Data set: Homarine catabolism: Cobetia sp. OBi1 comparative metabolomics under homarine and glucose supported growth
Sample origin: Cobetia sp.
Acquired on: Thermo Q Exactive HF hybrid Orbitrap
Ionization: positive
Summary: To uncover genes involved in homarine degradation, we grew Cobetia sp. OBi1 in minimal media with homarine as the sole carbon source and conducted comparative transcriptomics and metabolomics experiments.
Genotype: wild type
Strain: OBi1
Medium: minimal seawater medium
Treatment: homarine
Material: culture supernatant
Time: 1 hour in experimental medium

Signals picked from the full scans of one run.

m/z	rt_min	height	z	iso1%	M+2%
223.021	17.55	2.1e4	-	-	-
304.937	17.55	1.9e4	-	-	-
339.265	17.56	2.6e4	-	-	-
303.959	17.56	2.3e4	-	-	-
163.098	17.56	2.1e4	-	-	-
100.088	17.64	1.0e5	-	-	-
95.050	17.66	1.1e5	-	-	-
215.089	17.69	2.4e4	-	-	-
195.123	17.69	2.3e4	-	-	-
227.018	17.69	2.0e4	-	-	-
314.998	17.70	2.3e4	-	-	-
211.170	17.70	1.9e4	-	-	-
145.986	17.72	2.1e4	-	-	-
179.064	17.72	1.9e4	-	-	-
151.036	17.72	1.9e4	-	-	-
118.087	17.73	1.5e5	-	-	-
86.097	17.75	4.4e4	-	-	-
353.937	17.75	2.3e4	-	-	-
94.546	17.81	4.2e4	-	-	-
175.054	17.81	2.0e4	-	-	-
114.067	17.91	2.3e4	-	-	-
227.359	17.95	2.3e4	-	-	-
416.960	17.97	2.4e4	-	-	-
287.003	17.97	2.2e4	-	-	-
135.077	17.97	2.1e4	-	-	-
212.024	17.98	2.5e4	-	-	-
298.163	17.98	2.1e4	-	-	-
168.044	17.98	1.9e4	-	-	-
202.964	18.00	3.7e4	-	-	-
348.966	18.00	3.5e4	-	-	-
230.917	18.01	2.8e4	-	-	-
137.071	18.03	8.1e4	-	-	-
269.995	18.03	3.3e4	-	-	-
214.984	18.05	1.0e5	-	-	-
148.112	18.05	2.1e4	-	-	-
181.015	18.06	1.6e5	-	-	-
283.009	18.06	6.4e4	-	-	-
272.986	18.06	2.6e4	-	-	-
184.170	18.08	1.9e4	-	-	-
520.916	18.09	2.0e4	-	-	-
151.097	18.09	1.9e4	-	-	-
118.087	18.11	1.5e5	-	-	-
186.953	18.11	1.2e5	-	-	-
270.989	18.11	8.7e4	1	21	-
183.993	18.11	4.2e4	-	-	-
182.980	18.11	3.0e4	-	-	-
138.028	18.11	2.3e4	-	-	-
405.946	18.11	2.0e4	-	-	-
183.018	18.12	5.4e4	-	-	-
184.002	18.12	2.6e4	-	-	-
335.976	18.12	2.1e4	-	-	-
194.006	18.14	3.7e4	-	-	-
129.066	18.14	1.9e4	-	-	-
165.991	18.15	7.4e4	-	-	-
183.010	18.15	6.2e4	-	-	-
198.017	18.15	3.9e4	-	-	-
98.995	18.15	2.6e4	-	-	-
160.984	18.15	2.2e4	-	-	-
101.985	18.15	1.9e4	-	-	-
141.984	18.17	1.8e5	-	-	-
158.986	18.17	1.3e5	-	-	-
200.969	18.17	9.7e4	-	-	-
115.965	18.17	7.7e4	-	-	-
536.166	18.17	2.2e4	-	-	-
170.998	18.18	5.6e4	-	-	-
167.987	18.18	3.3e4	-	-	-
210.930	18.18	2.8e4	-	-	-
347.883	18.18	2.4e4	-	-	-
415.212	18.18	2.1e4	-	-	-
96.045	18.20	1.4e5	-	-	-
284.971	18.20	4.6e4	-	-	-
140.992	18.20	2.4e4	-	-	-
166.999	18.20	2.2e4	-	-	-
332.964	18.20	2.2e4	-	-	-
294.968	18.20	2.2e4	-	-	-
95.050	18.23	1.2e5	-	-	-
196.013	18.23	5.8e4	-	-	-
208.021	18.23	4.7e4	-	-	-
169.002	18.25	1.2e5	-	-	-
196.995	18.25	3.4e4	-	-	-
125.973	18.25	3.1e4	-	-	-
210.029	18.26	5.2e4	-	-	-
289.941	18.26	3.6e4	-	-	-
326.984	18.26	3.4e4	-	-	-
268.993	18.28	1.8e5	-	-	-
166.966	18.28	9.2e4	-	-	-
347.932	18.28	2.0e4	-	-	-
181.998	18.29	8.0e4	-	-	-
306.953	18.29	4.2e4	-	-	-
325.998	18.29	3.8e4	-	-	-
149.060	18.32	1.9e4	-	-	-
208.935	18.34	7.4e4	-	-	-
94.546	18.34	4.3e4	-	-	-
179.990	18.34	3.7e4	-	-	-
143.981	18.34	2.6e4	-	-	-
126.078	18.34	2.1e4	-	-	-
200.013	18.34	1.9e4	-	-	-
340.932	18.34	1.8e4	-	-	-
95.050	18.37	1.1e5	-	-	-
166.999	18.37	2.1e4	-	-	-
